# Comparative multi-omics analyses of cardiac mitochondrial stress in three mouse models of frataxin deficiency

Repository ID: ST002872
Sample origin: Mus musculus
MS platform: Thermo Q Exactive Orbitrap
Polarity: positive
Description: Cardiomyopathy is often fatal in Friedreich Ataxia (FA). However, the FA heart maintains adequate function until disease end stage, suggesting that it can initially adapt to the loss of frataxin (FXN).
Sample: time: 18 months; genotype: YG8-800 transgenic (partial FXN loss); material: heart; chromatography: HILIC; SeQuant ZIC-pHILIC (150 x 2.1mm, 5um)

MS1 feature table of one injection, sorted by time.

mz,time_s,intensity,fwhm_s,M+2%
239.127,682,4.2e4,17,-
179.048,683,4.5e5,12,-
233.059,683,2.9e5,13,-
262.151,683,1.6e5,12,-
76.021,683,1.1e5,10,-
248.169,683,7.1e4,18,-
142.032,683,6.0e4,8,-
962.236,683,5.7e4,6,-
119.035,683,5.3e4,5,-
241.154,683,4.7e4,7,-
401.151,683,4.5e4,12,-
211.096,683,4.3e4,8,-
269.080,683,4.1e4,7,-
92.070,683,4.0e4,14,-
400.244,683,3.7e4,11,-
76.020,683,3.7e4,19,-
142.086,683,3.7e4,14,-
173.092,683,3.6e4,8,-
94.052,683,3.5e4,19,-
124.076,683,3.5e4,8,-
358.073,683,3.4e4,8,-
135.055,683,3.4e4,11,-
366.143,683,3.3e4,6,-
207.124,683,3.2e4,8,-
326.108,685,4.0e5,10,-
637.156,685,3.2e5,7,-
172.071,685,1.8e5,10,-
290.087,685,1.8e5,11,-
289.161,685,1.1e5,10,-
77.021,685,9.3e4,13,-
699.117,685,5.7e4,8,-
283.041,685,4.3e4,7,-
140.082,685,4.1e4,10,-
191.111,685,3.3e4,8,-
759.220,685,3.2e4,12,-
361.065,685,3.0e4,14,-
677.135,686,2.5e5,11,-
162.022,686,1.0e5,10,-
136.067,686,9.8e4,10,-
323.101,686,8.4e4,12,-
303.177,686,6.8e4,7,-
281.099,686,5.7e4,11,-
177.088,686,5.6e4,11,-
251.185,686,4.8e4,12,-
541.161,686,4.8e4,13,-
169.097,686,4.7e4,12,-
633.190,686,3.8e4,7,-
125.090,686,3.7e4,12,-
139.086,686,3.5e4,12,-
306.075,687,2.1e5,33,-
138.074,687,1.9e5,25,-
308.114,687,9.4e4,13,-
175.071,687,9.2e4,8,-
473.160,687,8.9e4,8,-
284.099,687,7.9e4,13,-
345.083,687,7.9e4,13,-
120.102,687,7.5e4,16,-
155.081,687,6.5e4,12,-
139.050,687,6.5e4,406,-
340.080,687,6.4e4,11,-
490.224,687,5.6e4,6,-
80.049,687,5.6e4,33,-
76.039,687,4.9e4,13,-
279.093,687,4.8e4,10,-
190.097,687,4.3e4,5,-
233.149,688,3.0e5,11,-
234.144,688,2.0e5,8,-
352.054,688,1.8e5,13,-
282.118,688,1.1e5,8,-
246.109,688,1.0e5,33,-
254.069,688,8.9e4,10,-
213.159,688,7.2e4,31,-
85.028,688,7.1e4,6,-
345.140,688,7.1e4,13,-
252.107,688,6.5e4,10,-
319.621,688,5.3e4,5,-
122.060,688,4.2e4,6,-
150.055,688,4.1e4,6,-
346.046,689,5.2e5,12,-
130.044,689,2.5e5,7,-
261.155,689,2.0e5,11,-
471.181,689,1.9e5,8,-
148.045,689,1.8e5,14,-
250.093,689,1.5e5,22,-
275.171,689,1.5e5,11,-
110.071,689,1.1e5,14,-
322.070,689,7.8e4,12,-
187.107,689,6.8e4,5,-
128.082,689,6.2e4,43,-
304.100,689,6.1e4,7,-
130.060,689,6.0e4,18,-
317.094,689,5.7e4,6,-
241.227,689,5.6e4,397,-
539.087,689,5.5e4,8,-
151.086,689,5.2e4,16,-
306.092,691,4.1e5,11,-
249.108,691,2.1e5,8,-
595.157,691,1.6e5,14,-
189.087,691,1.5e5,11,-
401.139,691,1.4e5,18,-
